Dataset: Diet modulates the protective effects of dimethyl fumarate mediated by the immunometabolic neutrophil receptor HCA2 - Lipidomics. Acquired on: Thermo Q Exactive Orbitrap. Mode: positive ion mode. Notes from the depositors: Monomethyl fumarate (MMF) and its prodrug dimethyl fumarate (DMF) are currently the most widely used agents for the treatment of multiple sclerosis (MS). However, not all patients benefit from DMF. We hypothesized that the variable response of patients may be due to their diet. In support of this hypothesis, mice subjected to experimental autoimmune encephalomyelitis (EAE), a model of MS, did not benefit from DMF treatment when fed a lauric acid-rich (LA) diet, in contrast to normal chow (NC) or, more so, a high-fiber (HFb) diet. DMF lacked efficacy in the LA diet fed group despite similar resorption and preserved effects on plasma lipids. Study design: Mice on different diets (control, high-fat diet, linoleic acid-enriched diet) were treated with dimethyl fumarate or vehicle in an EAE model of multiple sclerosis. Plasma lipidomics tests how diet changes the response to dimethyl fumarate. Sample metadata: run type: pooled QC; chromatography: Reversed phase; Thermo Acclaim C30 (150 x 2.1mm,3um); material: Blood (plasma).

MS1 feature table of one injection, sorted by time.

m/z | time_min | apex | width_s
543.985 | 1.21 | 4.2e6 | 11
729.930 | 1.21 | 4.2e6 | 14
1150.670 | 1.21 | 4.1e6 | 16
1106.646 | 1.21 | 3.4e6 | 9
513.650 | 1.21 | 3.3e6 | 11
795.968 | 1.21 | 3.2e6 | 14
521.982 | 1.21 | 3.2e6 | 13
1194.697 | 1.21 | 3.2e6 | 16
892.535 | 1.21 | 2.8e6 | 16
507.306 | 1.21 | 2.8e6 | 11
1282.749 | 1.21 | 2.6e6 | 13
818.483 | 1.21 | 2.4e6 | 14
1018.593 | 1.21 | 2.0e6 | 14
912.532 | 1.21 | 2.0e6 | 14
1089.619 | 1.21 | 1.9e6 | 14
839.995 | 1.21 | 1.9e6 | 13
551.332 | 1.21 | 1.8e6 | 13
721.416 | 1.21 | 1.7e6 | 13
743.429 | 1.21 | 1.5e6 | 16
767.788 | 1.21 | 1.4e6 | 12
481.259 | 1.24 | 4.2e6 | 11
578.660 | 1.24 | 3.9e6 | 9
562.842 | 1.24 | 3.8e6 | 9
563.985 | 1.24 | 3.4e6 | 12
588.011 | 1.24 | 2.9e6 | 11
1062.620 | 1.24 | 2.9e6 | 16
914.547 | 1.24 | 2.8e6 | 16
549.309 | 1.24 | 2.7e6 | 13
437.233 | 1.24 | 2.7e6 | 11
534.634 | 1.24 | 2.5e6 | 9
569.311 | 1.24 | 2.5e6 | 11
540.327 | 1.24 | 2.4e6 | 13
608.345 | 1.24 | 2.4e6 | 13
736.428 | 1.24 | 2.3e6 | 13
780.454 | 1.24 | 2.2e6 | 13
785.414 | 1.24 | 2.0e6 | 9
765.444 | 1.24 | 1.7e6 | 11
1326.773 | 1.24 | 1.7e6 | 13
648.376 | 1.24 | 1.5e6 | 16
536.656 | 1.24 | 1.5e6 | 13
578.993 | 1.24 | 1.4e6 | 12
573.335 | 1.26 | 4.4e6 | 11
660.856 | 1.26 | 4.3e6 | 13
525.285 | 1.26 | 3.9e6 | 11
872.999 | 1.26 | 3.7e6 | 13
586.830 | 1.26 | 3.5e6 | 7
608.844 | 1.26 | 3.2e6 | 9
850.987 | 1.26 | 3.0e6 | 13
1067.575 | 1.26 | 2.9e6 | 9
514.968 | 1.26 | 2.8e6 | 11
858.974 | 1.26 | 2.8e6 | 12
1238.723 | 1.26 | 2.7e6 | 13
941.516 | 1.26 | 2.5e6 | 12
740.396 | 1.26 | 2.4e6 | 9
616.832 | 1.26 | 2.3e6 | 15
801.385 | 1.26 | 2.2e6 | 10
697.360 | 1.26 | 2.2e6 | 7
1133.644 | 1.26 | 2.2e6 | 13
1507.831 | 1.26 | 2.0e6 | 12
593.670 | 1.26 | 1.9e6 | 11
868.506 | 1.26 | 1.9e6 | 14
829.435 | 1.26 | 1.8e6 | 12
597.797 | 1.26 | 1.5e6 | 7
959.076 | 1.26 | 1.4e6 | 11
718.383 | 1.26 | 1.3e6 | 12
891.952 | 1.28 | 4.4e6 | 9
630.856 | 1.28 | 4.1e6 | 11
587.028 | 1.28 | 4.0e6 | 10
638.843 | 1.28 | 3.9e6 | 12
1215.626 | 1.28 | 3.8e6 | 9
949.503 | 1.28 | 3.7e6 | 9
1435.756 | 1.28 | 3.5e6 | 9
880.987 | 1.28 | 3.4e6 | 9
971.516 | 1.28 | 3.2e6 | 9
671.322 | 1.28 | 3.2e6 | 7
619.308 | 1.28 | 3.2e6 | 15
805.986 | 1.28 | 3.1e6 | 13
585.285 | 1.28 | 2.4e6 | 7
757.358 | 1.28 | 2.2e6 | 9
1083.550 | 1.28 | 2.0e6 | 12
541.259 | 1.28 | 1.7e6 | 12
497.233 | 1.28 | 1.5e6 | 16
551.667 | 1.28 | 1.5e6 | 11
956.557 | 1.28 | 1.3e6 | 16
519.959 | 1.28 | 1.2e6 | 16
1001.570 | 1.28 | 1.1e6 | 14
1155.625 | 1.32 | 4.3e6 | 12
1171.600 | 1.32 | 4.2e6 | 12
1331.731 | 1.32 | 4.1e6 | 12
1259.652 | 1.32 | 4.0e6 | 12
1303.677 | 1.32 | 3.9e6 | 9
1391.731 | 1.32 | 3.9e6 | 9
589.308 | 1.32 | 3.8e6 | 9
1111.601 | 1.32 | 3.7e6 | 12
836.961 | 1.32 | 3.6e6 | 13
562.340 | 1.32 | 3.5e6 | 13
1375.756 | 1.32 | 3.4e6 | 12
1419.780 | 1.32 | 2.8e6 | 12
707.917 | 1.32 | 2.7e6 | 13
824.478 | 1.32 | 2.4e6 | 16
